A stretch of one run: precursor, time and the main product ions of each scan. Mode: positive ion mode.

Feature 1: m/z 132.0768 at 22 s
|mz|norm. int.|
|---:|---:|
|68.048|3|
|69.070|4|
|86.058|11|
|86.094|55|
|90.051|100|
|114.056|3|

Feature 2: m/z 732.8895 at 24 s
|mz|norm. int.|
|---:|---:|
|136.940|55|
|218.941|49|
|292.875|76|
|294.874|100|
|454.815|46|
|536.806|41|
|552.782|42|
|576.818|42|
|634.783|43|
|672.724|75|

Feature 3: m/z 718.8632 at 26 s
|mz|norm. int.|
|---:|---:|
|136.939|24|
|276.901|26|
|292.879|52|
|456.883|28|
|464.961|28|
|538.707|35|
|538.887|52|
|554.859|38|
|620.891|31|
|718.863|100|

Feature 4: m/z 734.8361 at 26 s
|mz|norm. int.|
|---:|---:|
|292.874|47|
|316.911|12|
|456.878|36|
|472.852|23|
|538.881|13|
|554.858|51|
|570.835|26|
|636.859|16|
|652.841|18|
|734.839|100|

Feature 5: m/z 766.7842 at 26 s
|mz|norm. int.|
|---:|---:|
|292.876|71|
|308.848|39|
|316.918|34|
|332.890|29|
|472.851|19|
|488.832|64|
|570.840|77|
|586.807|52|
|668.806|66|
|766.791|100|

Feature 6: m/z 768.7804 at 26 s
|mz|norm. int.|
|---:|---:|
|294.874|97|
|310.847|59|
|474.854|41|
|490.834|58|
|572.829|100|
|572.941|45|
|588.794|72|
|588.816|47|
|670.804|82|
|708.745|43|

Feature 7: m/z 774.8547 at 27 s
|mz|norm. int.|
|---:|---:|
|218.943|22|
|300.945|23|
|316.920|64|
|398.920|20|
|480.927|21|
|496.902|51|
|578.904|51|
|594.878|64|
|676.876|28|
|774.858|100|

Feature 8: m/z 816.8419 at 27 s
|mz|norm. int.|
|---:|---:|
|292.876|67|
|300.943|29|
|456.882|30|
|538.883|29|
|554.867|40|
|620.886|33|
|636.852|29|
|652.827|30|
|718.887|29|
|816.838|100|

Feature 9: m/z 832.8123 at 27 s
|mz|norm. int.|
|---:|---:|
|292.875|69|
|316.919|41|
|456.878|38|
|472.853|46|
|554.861|51|
|636.873|35|
|652.828|45|
|734.836|69|
|734.868|30|
|832.820|100|

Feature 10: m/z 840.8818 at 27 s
|mz|norm. int.|
|---:|---:|
|300.948|38|
|316.919|48|
|464.947|21|
|480.927|45|
|496.899|31|
|562.932|71|
|578.902|49|
|660.904|36|
|742.922|34|
|840.891|100|

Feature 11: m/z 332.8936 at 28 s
|mz|norm. int.|
|---:|---:|
|136.941|100|
|234.918|82|
|332.895|20|

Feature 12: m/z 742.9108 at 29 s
|mz|norm. int.|
|---:|---:|
|136.941|31|
|218.943|49|
|300.944|62|
|316.915|53|
|382.951|27|
|398.924|32|
|464.935|20|
|562.930|100|
|578.908|33|
|644.765|17|

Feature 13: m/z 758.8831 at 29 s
|mz|norm. int.|
|---:|---:|
|300.949|29|
|308.850|14|
|316.919|26|
|480.928|35|
|496.903|23|
|562.928|21|
|578.905|68|
|594.870|28|
|660.923|24|
|758.885|100|

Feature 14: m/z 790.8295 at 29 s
|mz|norm. int.|
|---:|---:|
|218.940|30|
|316.922|61|
|332.895|40|
|414.898|64|
|496.912|33|
|594.868|58|
|610.848|86|
|692.854|18|
|741.427|25|
|790.839|100|

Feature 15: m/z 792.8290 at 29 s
|mz|norm. int.|
|---:|---:|
|316.917|83|
|332.896|65|
|514.875|67|
|536.839|96|
|612.830|73|
|612.857|88|
|634.811|50|
|732.812|64|
|775.542|66|
|792.822|100|

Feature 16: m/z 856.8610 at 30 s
|mz|norm. int.|
|---:|---:|
|300.948|30|
|316.915|33|
|470.160|23|
|480.916|24|
|496.892|36|
|514.825|18|
|562.929|25|
|578.905|100|
|676.899|31|
|856.872|24|

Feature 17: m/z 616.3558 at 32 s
|mz|norm. int.|
|---:|---:|
|177.108|1|
|247.188|1|
|387.173|1|
|410.173|4|
|425.138|26|
|598.214|1|
|598.238|1|
|599.437|2|
|614.395|1|
|616.354|100|

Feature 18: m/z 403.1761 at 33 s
|mz|norm. int.|
|---:|---:|
|105.034|33|
|117.068|12|
|119.051|33|
|152.110|48|
|224.107|39|
|227.174|14|
|252.101|12|
|283.116|33|
|385.197|100|
|403.178|30|

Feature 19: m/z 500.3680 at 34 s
|mz|norm. int.|
|---:|---:|
|59.053|7|
|117.088|5|
|231.170|5|
|233.181|6|
|291.215|6|
|387.325|7|
|429.338|12|
|465.340|4|
|483.347|50|
|500.373|100|

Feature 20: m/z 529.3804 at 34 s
|mz|norm. int.|
|---:|---:|
|89.062|13|
|101.100|17|
|119.088|23|
|120.098|3|
|189.147|11|
|453.165|26|
|453.189|18|
|454.173|12|
|529.382|100|

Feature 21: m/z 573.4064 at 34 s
|mz|norm. int.|
|---:|---:|
|89.061|7|
|145.122|9|
|177.115|6|
|235.153|4|
|409.172|9|
|453.163|17|
|513.182|34|
|564.874|4|
|564.900|14|
|573.411|100|

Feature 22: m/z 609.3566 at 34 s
|mz|norm. int.|
|---:|---:|
|116.968|4|
|195.036|44|
|454.187|2|
|609.357|100|

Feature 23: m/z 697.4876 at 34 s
|mz|norm. int.|
|---:|---:|
|195.039|7|
|375.058|5|
|425.133|18|
|437.193|17|
|438.216|6|
|453.165|100|
|455.165|26|
|479.190|6|
|503.262|6|
|697.491|49|

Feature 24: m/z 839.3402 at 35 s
|mz|norm. int.|
|---:|---:|
|425.136|26|
|453.167|100|
|839.340|10|

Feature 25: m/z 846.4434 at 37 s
|mz|norm. int.|
|---:|---:|
|119.086|12|
|135.080|3|
|281.138|8|
|415.210|100|
|432.237|40|
|846.440|15|

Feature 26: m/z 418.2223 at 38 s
|mz|norm. int.|
|---:|---:|
|119.085|51|
|120.088|50|
|121.065|8|
|121.091|16|
|122.097|5|
|135.079|6|
|383.225|5|
|401.192|11|
|401.218|6|
|418.221|100|

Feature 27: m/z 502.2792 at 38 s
|mz|norm. int.|
|---:|---:|
|88.077|20|
|119.084|9|
|135.080|3|
|415.210|16|
|485.351|9|
|502.281|100|

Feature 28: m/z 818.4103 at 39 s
|mz|norm. int.|
|---:|---:|
|119.085|9|
|281.137|6|
|387.179|20|
|404.206|14|
|415.210|100|
|432.238|48|
|818.411|17|

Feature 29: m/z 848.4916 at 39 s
|mz|norm. int.|
|---:|---:|
|119.086|15|
|120.089|6|
|281.137|6|
|282.141|5|
|415.211|66|
|416.215|100|
|417.218|61|
|432.237|31|
|433.241|46|
|434.243|32|

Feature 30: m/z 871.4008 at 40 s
|mz|norm. int.|
|---:|---:|
|437.196|7|
|453.164|9|
|454.166|20|
|455.167|81|
|456.170|100|
|457.174|54|

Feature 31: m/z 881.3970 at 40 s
|mz|norm. int.|
|---:|---:|
|437.193|33|
|453.170|6|
|467.192|100|
|881.397|26|

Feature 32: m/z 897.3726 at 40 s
|mz|norm. int.|
|---:|---:|
|453.167|100|
|483.167|65|
|897.371|16|

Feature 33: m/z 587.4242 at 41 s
|mz|norm. int.|
|---:|---:|
|177.115|7|
|189.149|6|
|299.144|9|
|300.139|6|
|371.230|6|
|437.182|19|
|453.176|12|
|527.101|15|
|578.907|8|
|587.428|100|

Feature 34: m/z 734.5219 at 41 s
|mz|norm. int.|
|---:|---:|
|203.165|3|
|281.145|3|
|320.290|2|
|415.208|5|
|432.253|3|
|438.183|3|
|453.173|10|
|454.175|12|
|726.009|4|
|734.521|100|

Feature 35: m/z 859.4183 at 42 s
|mz|norm. int.|
|---:|---:|
|194.118|26|
|224.109|6|
|445.186|5|
|445.210|100|
|445.254|24|
|445.305|4|
|453.165|15|
|455.174|3|
|473.261|65|

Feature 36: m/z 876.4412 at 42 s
|mz|norm. int.|
|---:|---:|
|119.085|7|
|194.117|23|
|415.210|85|
|416.220|7|
|432.239|31|
|445.212|100|
|460.268|10|
|461.272|17|
|462.273|14|
|876.453|13|

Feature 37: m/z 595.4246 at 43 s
|mz|norm. int.|
|---:|---:|
|89.062|4|
|101.098|4|
|159.139|4|
|437.192|3|
|491.122|5|
|535.153|21|
|535.175|9|
|578.134|4|
|586.904|17|
|595.422|100|

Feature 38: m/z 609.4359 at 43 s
|mz|norm. int.|
|---:|---:|
|116.968|8|
|195.036|100|
|609.440|8|

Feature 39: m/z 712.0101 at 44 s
|mz|norm. int.|
|---:|---:|
|59.054|1|
|89.065|2|
|263.176|5|
|415.218|6|
|437.178|13|
|453.146|4|
|453.167|20|
|703.481|9|
|712.003|100|

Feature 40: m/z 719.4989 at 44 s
|mz|norm. int.|
|---:|---:|
|145.123|9|
|159.136|13|
|203.168|12|
|415.206|12|
|416.216|10|
|433.247|15|
|437.194|15|
|453.163|100|
|455.160|9|
|702.502|13|

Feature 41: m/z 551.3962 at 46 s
|mz|norm. int.|
|---:|---:|
|453.167|100|
|491.123|12|
|534.152|4|
|542.879|8|
|551.395|37|

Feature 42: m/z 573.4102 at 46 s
|mz|norm. int.|
|---:|---:|
|133.083|3|
|147.108|3|
|379.107|6|
|453.160|25|
|511.124|5|
|513.176|100|
|556.411|14|
|564.884|4|
|564.903|3|

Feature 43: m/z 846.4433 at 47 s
|mz|norm. int.|
|---:|---:|
|119.086|9|
|281.139|6|
|415.211|100|
|432.238|33|
|846.442|11|

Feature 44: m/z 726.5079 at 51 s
|mz|norm. int.|
|---:|---:|
|119.089|6|
|177.110|2|
|191.131|2|
|281.142|4|
|312.161|2|
|312.261|3|
|415.208|30|
|415.230|2|
|432.239|10|
|726.510|100|

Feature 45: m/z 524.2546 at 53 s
|mz|norm. int.|
|---:|---:|
|321.029|3|
|331.130|13|
|377.095|4|
|387.192|5|
|395.102|15|
|433.151|8|
|451.162|100|
|507.232|5|
|524.259|13|

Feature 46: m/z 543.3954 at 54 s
|mz|norm. int.|
|---:|---:|
|426.306|6|
|437.195|54|
|469.114|9|
|470.127|14|
|483.170|6|
|487.103|50|
|490.139|9|
|526.182|25|
|534.885|18|
|543.400|100|

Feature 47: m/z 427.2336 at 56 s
|mz|norm. int.|
|---:|---:|
|59.062|35|
|119.085|3|
|133.082|2|
|232.994|2|
|283.178|2|
|284.182|3|
|307.188|2|
|410.165|2|
|410.316|14|
|427.235|100|

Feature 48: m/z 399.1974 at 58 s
|mz|norm. int.|
|---:|---:|
|83.051|4|
|119.085|16|
|175.016|5|
|227.048|12|
|283.108|8|
|287.072|17|
|299.169|8|
|338.968|6|
|343.130|100|
|399.196|80|

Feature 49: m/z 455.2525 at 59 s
|mz|norm. int.|
|---:|---:|
|59.062|23|
|455.254|100|

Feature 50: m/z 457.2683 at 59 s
|mz|norm. int.|
|---:|---:|
|59.062|100|
|119.090|15|
|133.105|24|
|161.131|41|
|337.209|24|
|355.210|12|
|397.229|22|
|404.329|12|
|423.241|20|
|440.284|13|

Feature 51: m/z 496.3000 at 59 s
|mz|norm. int.|
|---:|---:|
|100.111|13|
|119.093|3|
|165.091|4|
|197.187|2|
|283.182|2|
|397.214|2|
|436.162|5|
|479.241|4|
|479.366|5|
|496.302|100|

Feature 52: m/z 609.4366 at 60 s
|mz|norm. int.|
|---:|---:|
|115.111|3|
|116.967|4|
|147.104|4|
|159.140|5|
|195.036|63|
|437.199|4|
|493.103|5|
|512.415|3|
|600.923|7|
|609.435|100|

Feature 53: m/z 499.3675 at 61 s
|mz|norm. int.|
|---:|---:|
|103.081|9|
|337.105|6|
|373.966|8|
|446.342|6|
|464.100|13|
|481.370|7|
|482.359|7|
|482.390|7|
|490.857|43|
|499.373|100|

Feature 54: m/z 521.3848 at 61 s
|mz|norm. int.|
|---:|---:|
|133.082|3|
|145.121|7|
|195.033|5|
|217.101|7|
|448.165|11|
|503.244|3|
|504.233|79|
|512.872|27|
|512.899|4|
|521.384|100|

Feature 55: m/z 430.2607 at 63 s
|mz|norm. int.|
|---:|---:|
|111.047|7|
|119.082|8|
|133.065|77|
|135.082|6|
|217.195|8|
|251.128|100|
|279.124|24|
|413.192|29|
|413.248|17|
|430.255|82|

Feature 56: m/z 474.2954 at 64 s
|mz|norm. int.|
|---:|---:|
|59.063|21|
|111.044|13|
|119.085|86|
|135.080|17|
|161.132|37|
|261.113|64|
|263.127|58|
|439.247|96|
|439.328|13|
|457.261|100|

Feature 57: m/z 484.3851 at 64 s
|mz|norm. int.|
|---:|---:|
|173.151|10|
|327.198|12|
|389.340|11|
|403.361|46|
|413.341|28|
|431.353|48|
|449.364|50|
|467.328|8|
|467.369|73|
|484.383|100|

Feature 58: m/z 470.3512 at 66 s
|mz|norm. int.|
|---:|---:|
|389.340|100|
|399.334|15|
|407.342|17|
|416.356|19|
|417.335|87|
|435.349|59|
|453.313|17|
|453.353|52|
|461.835|24|
|470.345|59|

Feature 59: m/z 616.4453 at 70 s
|mz|norm. int.|
|---:|---:|
|89.064|3|
|133.086|4|
|147.098|2|
|177.109|2|
|261.201|3|
|496.149|3|
|557.167|7|
|599.438|16|
|607.934|7|
|616.451|100|

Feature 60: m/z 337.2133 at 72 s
|mz|norm. int.|
|---:|---:|
|59.062|100|
|119.084|6|
|133.066|14|
|187.107|8|
|241.102|4|
|279.095|23|
|337.212|86|

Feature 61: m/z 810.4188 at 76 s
|mz|norm. int.|
|---:|---:|
|207.104|3|
|263.127|8|
|397.200|100|
|414.224|4|
|616.175|31|

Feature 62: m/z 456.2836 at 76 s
|mz|norm. int.|
|---:|---:|
|59.063|19|
|60.066|1|
|81.076|2|
|98.098|6|
|156.136|24|
|403.329|4|
|410.262|3|
|421.321|5|
|447.837|4|
|456.286|100|

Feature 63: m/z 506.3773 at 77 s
|mz|norm. int.|
|---:|---:|
|59.064|2|
|103.075|9|
|149.056|3|
|163.061|6|
|163.074|19|
|203.168|7|
|279.232|16|
|489.300|16|
|497.853|23|
|506.380|100|

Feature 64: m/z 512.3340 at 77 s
|mz|norm. int.|
|---:|---:|
|184.073|9|
|329.267|7|
|431.392|7|
|441.363|13|
|441.376|6|
|459.382|13|
|477.396|25|
|494.332|9|
|495.393|14|
|512.330|100|

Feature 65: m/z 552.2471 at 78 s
|mz|norm. int.|
|---:|---:|
|116.967|13|
|152.987|5|
|184.071|8|
|195.036|98|
|274.273|31|
|358.214|100|
|494.320|22|
|535.266|9|
|535.406|16|
|552.243|47|

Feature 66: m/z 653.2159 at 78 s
|mz|norm. int.|
|---:|---:|
|59.053|3|
|59.063|10|
|89.061|2|
|101.096|2|
|133.084|4|
|159.134|2|
|240.151|2|
|644.448|8|
|644.470|7|
|653.210|100|

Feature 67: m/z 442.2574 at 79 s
|mz|norm. int.|
|---:|---:|
|59.064|4|
|119.086|12|
|135.078|6|
|171.112|5|
|233.130|3|
|263.129|14|
|397.205|100|
|425.337|7|
|442.261|12|

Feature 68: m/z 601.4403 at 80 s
|mz|norm. int.|
|---:|---:|
|59.051|4|
|133.082|5|
|147.100|4|
|159.139|8|
|274.275|6|
|293.206|3|
|481.145|4|
|584.454|10|
|592.922|12|
|601.442|100|

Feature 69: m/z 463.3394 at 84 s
|mz|norm. int.|
|---:|---:|
|133.065|7|
|133.085|13|
|251.133|10|
|252.122|24|
|362.234|30|
|370.728|16|
|428.299|8|
|446.231|13|
|454.826|13|
|463.336|100|

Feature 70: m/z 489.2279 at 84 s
|mz|norm. int.|
|---:|---:|
|59.063|55|
|119.084|8|
|133.064|20|
|135.079|7|
|232.116|8|
|249.112|22|
|250.102|8|
|250.120|11|
|426.241|7|
|489.226|100|

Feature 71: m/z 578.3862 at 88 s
|mz|norm. int.|
|---:|---:|
|184.073|10|
|395.103|4|
|451.164|13|
|502.330|6|
|518.320|4|
|520.340|100|
|561.276|12|
|578.392|21|

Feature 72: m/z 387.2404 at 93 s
|mz|norm. int.|
|---:|---:|
|59.064|4|
|195.037|3|
|267.163|100|
|285.174|51|
|303.185|6|
|327.077|4|
|327.184|29|
|345.197|10|
|370.129|3|

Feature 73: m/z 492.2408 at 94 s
|mz|norm. int.|
|---:|---:|
|59.063|41|
|251.046|15|
|307.107|25|
|363.171|62|
|411.087|8|
|419.232|42|
|432.173|9|
|447.171|24|
|475.296|78|
|492.237|100|

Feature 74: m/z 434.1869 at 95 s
|mz|norm. int.|
|---:|---:|
|119.087|11|
|120.087|3|
|134.036|77|
|135.081|7|
|283.144|9|
|388.356|6|
|417.223|29|
|417.241|4|
|434.189|100|

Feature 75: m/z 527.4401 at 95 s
|mz|norm. int.|
|---:|---:|
|59.065|26|
|467.203|2|
|509.288|10|
|527.439|100|

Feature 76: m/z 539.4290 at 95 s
|mz|norm. int.|
|---:|---:|
|391.358|14|
|405.358|7|
|467.372|12|
|485.409|11|
|486.401|11|
|503.411|53|
|504.399|8|
|504.413|29|
|521.416|100|
|522.434|22|

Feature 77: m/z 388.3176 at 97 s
|mz|norm. int.|
|---:|---:|
|59.063|100|
|59.090|4|
|129.056|15|
|147.060|4|
|169.098|5|
|259.186|9|
|269.246|15|
|371.238|12|
|371.311|12|

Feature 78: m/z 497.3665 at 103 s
|mz|norm. int.|
|---:|---:|
|86.098|4|
|104.108|24|
|105.111|7|
|125.000|6|
|184.074|100|
|185.077|29|
|314.278|6|
|479.333|48|
|495.752|4|

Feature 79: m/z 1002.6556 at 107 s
|mz|norm. int.|
|---:|---:|
|104.110|6|
|459.262|12|
|496.342|10|
|518.323|16|
|534.277|11|
|534.298|20|
|755.005|5|
|837.351|7|
|991.668|7|
|1002.664|100|

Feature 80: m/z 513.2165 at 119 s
|mz|norm. int.|
|---:|---:|
|195.035|3|
|232.983|3|
|250.989|3|
|319.191|5|
|457.151|100|
|513.217|64|

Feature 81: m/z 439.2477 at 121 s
|mz|norm. int.|
|---:|---:|
|263.131|4|
|319.194|100|
|337.203|23|
|379.216|20|
|439.247|23|

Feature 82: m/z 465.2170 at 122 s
|mz|norm. int.|
|---:|---:|
|213.053|13|
|220.124|28|
|235.147|100|
|237.164|24|
|259.011|23|
|331.145|55|
|409.120|16|
|433.158|14|
|448.237|17|
|465.219|25|

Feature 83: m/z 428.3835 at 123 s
|mz|norm. int.|
|---:|---:|
|59.062|100|
|59.076|22|
|307.191|19|
|308.197|56|
|324.027|13|
|369.214|72|
|375.330|21|
|383.330|75|
|393.325|53|
|393.343|21|

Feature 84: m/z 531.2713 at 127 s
|mz|norm. int.|
|---:|---:|
|91.057|3|
|119.086|46|
|133.065|9|
|235.147|2|
|263.144|2|
|307.112|2|
|397.179|2|
|397.206|5|
|411.171|8|
|531.272|100|

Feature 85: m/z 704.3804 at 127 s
|mz|norm. int.|
|---:|---:|
|184.073|12|
|492.350|6|
|510.355|100|
|704.387|14|

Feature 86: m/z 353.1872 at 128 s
|mz|norm. int.|
|---:|---:|
|83.050|10|
|159.020|4|
|211.049|4|
|215.083|5|
|232.983|9|
|250.989|3|
|293.004|5|
|318.285|3|
|336.295|13|
|353.190|100|

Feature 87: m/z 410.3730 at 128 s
|mz|norm. int.|
|---:|---:|
|59.062|55|
|71.087|5|
|113.134|5|
|149.023|56|
|167.027|7|
|167.049|6|
|279.163|16|
|375.223|5|
|393.229|20|
|410.372|100|

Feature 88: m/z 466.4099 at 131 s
|mz|norm. int.|
|---:|---:|
|133.086|3|
|239.147|13|
|403.351|9|
|403.373|4|
|413.341|20|
|421.345|4|
|431.329|4|
|449.109|3|
|449.357|12|
|466.412|100|

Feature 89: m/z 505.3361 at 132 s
|mz|norm. int.|
|---:|---:|
|59.063|1|
|217.092|1|
|236.113|4|
|377.094|2|
|391.359|9|
|488.234|4|
|488.243|14|
|489.212|2|
|505.329|100|

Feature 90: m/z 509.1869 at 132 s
|mz|norm. int.|
|---:|---:|
|223.052|10|
|323.047|11|
|378.087|20|
|379.095|21|
|380.095|14|
|435.150|13|
|436.165|28|
|453.114|17|
|492.222|53|
|509.187|100|

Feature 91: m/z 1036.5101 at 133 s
|mz|norm. int.|
|---:|---:|
|119.086|3|
|397.199|6|
|531.273|100|
|548.299|42|
|1036.505|26|

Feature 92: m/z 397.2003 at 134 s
|mz|norm. int.|
|---:|---:|
|119.086|67|
|149.021|13|
|295.193|12|
|296.194|25|
|314.206|15|
|315.168|9|
|352.323|11|
|356.231|9|
|380.212|8|
|397.199|100|

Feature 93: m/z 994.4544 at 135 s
|mz|norm. int.|
|---:|---:|
|377.090|20|
|433.154|32|
|489.215|100|
|506.241|34|
|865.291|8|
|921.355|8|
|977.417|5|
|994.449|44|

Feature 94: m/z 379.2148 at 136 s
|mz|norm. int.|
|---:|---:|
|95.088|14|
|149.023|35|
|197.126|11|
|215.180|9|
|250.095|13|
|251.198|21|
|326.215|33|
|326.235|52|
|362.257|100|
|379.210|35|

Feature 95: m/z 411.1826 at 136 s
|mz|norm. int.|
|---:|---:|
|133.065|18|
|149.023|8|
|150.027|7|
|195.041|5|
|217.017|100|
|243.101|3|
|310.164|5|
|310.172|7|
|351.203|5|
|411.179|29|

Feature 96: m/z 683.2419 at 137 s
|mz|norm. int.|
|---:|---:|
|116.967|3|
|195.035|78|
|427.010|22|
|445.018|10|
|623.428|3|
|683.244|100|

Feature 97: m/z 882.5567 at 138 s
|mz|norm. int.|
|---:|---:|
|195.122|30|
|377.325|46|
|394.351|100|
|531.276|6|
|532.280|15|
|533.282|15|
|549.313|6|
|550.312|4|
|882.568|12|

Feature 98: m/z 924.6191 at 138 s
|mz|norm. int.|
|---:|---:|
|195.121|30|
|377.325|61|
|394.353|100|
|531.275|9|
|548.306|3|
|865.635|10|
|924.609|14|

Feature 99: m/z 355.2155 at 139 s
|mz|norm. int.|
|---:|---:|
|295.195|100|
|313.205|33|
|331.214|4|
|355.216|13|

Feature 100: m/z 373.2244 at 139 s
|mz|norm. int.|
|---:|---:|
|246.224|10|
|264.240|11|
|295.198|100|
|313.202|47|
|332.273|9|
|338.275|8|
|355.215|28|
|355.280|9|
|356.116|11|
|356.293|9|

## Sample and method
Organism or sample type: Homo sapiens
Study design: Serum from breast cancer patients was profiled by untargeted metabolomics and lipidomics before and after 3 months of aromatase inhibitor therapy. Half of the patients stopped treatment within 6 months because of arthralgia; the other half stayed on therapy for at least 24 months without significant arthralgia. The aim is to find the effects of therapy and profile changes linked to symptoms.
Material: serum
Treatment: before aromatase inhibitor therapy
Time: baseline
Clinical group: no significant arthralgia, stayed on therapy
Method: positive mode
Dataset: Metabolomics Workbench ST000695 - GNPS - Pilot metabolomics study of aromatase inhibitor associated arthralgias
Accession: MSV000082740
